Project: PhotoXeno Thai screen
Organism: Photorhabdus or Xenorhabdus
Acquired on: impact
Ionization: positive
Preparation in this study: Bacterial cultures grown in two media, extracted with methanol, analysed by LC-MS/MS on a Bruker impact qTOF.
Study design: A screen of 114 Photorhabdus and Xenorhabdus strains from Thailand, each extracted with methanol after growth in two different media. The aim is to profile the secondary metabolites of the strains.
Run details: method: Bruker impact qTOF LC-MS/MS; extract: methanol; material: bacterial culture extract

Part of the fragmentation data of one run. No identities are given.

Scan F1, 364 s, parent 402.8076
above 40% of base peak:
100.111 114.090 142.086
10-40%:
112.086 128.106 156.101 185.165 213.160 225.171 227.175 290.726 326.243 340.259 347.268

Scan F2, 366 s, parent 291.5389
above 40% of base peak:
129.101
10-40%:
95.084 109.100 130.086 147.113 257.197 266.203 275.208 276.210
below 10%:
101.106 123.116 130.104 270.206 284.221

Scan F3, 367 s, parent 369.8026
above 40% of base peak:
100.111 128.106 156.101
10-40%:
199.180 227.176 241.193 258.229 354.275 369.802
below 10%:
101.114 129.109 141.113 283.202 368.291

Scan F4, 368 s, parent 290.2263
above 40% of base peak:
129.101
10-40%:
95.084 109.100 130.086 147.113 257.197 266.203 275.208 276.210 290.225
below 10%:
101.106 130.105 270.205 284.221

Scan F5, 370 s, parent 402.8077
above 40% of base peak:
100.111 114.090 142.086 156.101 326.244 340.259
10-40%:
112.086 128.106 185.165 213.160 227.176 283.717 347.267 354.275

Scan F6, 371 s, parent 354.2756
above 40% of base peak:
100.111
10-40%:
128.106 129.102
below 10%:
95.084 101.113 109.099 114.090 156.101 171.153 213.197 224.164 241.192 257.198 288.139

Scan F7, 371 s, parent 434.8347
above 40% of base peak:
129.101 434.834
10-40%:
100.111 142.085 156.101 257.197 326.244 367.942 368.946 373.953 416.943 417.276 421.949 425.829

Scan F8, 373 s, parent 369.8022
above 40% of base peak:
100.111
10-40%:
128.106 156.101 258.229 354.275 369.802
below 10%:
101.114 114.091 141.113 142.086 199.180 227.175 241.193 368.290

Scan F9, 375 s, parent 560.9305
above 40% of base peak:
560.932
10-40%:
133.085 177.112 374.291
below 10%:
129.101 131.069 257.197 378.285 434.828 437.236 481.262 525.288 551.927 552.421

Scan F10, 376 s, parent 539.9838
above 40% of base peak:
133.085 177.112
10-40%:
221.138
below 10%:
124.080 131.070 134.089 195.123 199.125 239.150 283.175 327.203 415.256 459.281 539.984

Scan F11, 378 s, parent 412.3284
above 40% of base peak:
100.111
10-40%:
114.090 128.106 142.086 156.101 185.165 213.160 227.176 340.259 354.275 412.328
below 10%:
269.186 341.262 371.313

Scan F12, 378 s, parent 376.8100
above 40% of base peak:
100.111
10-40%:
128.106 156.101
below 10%:
101.114 141.113 213.196 241.192 258.229 368.291 376.809
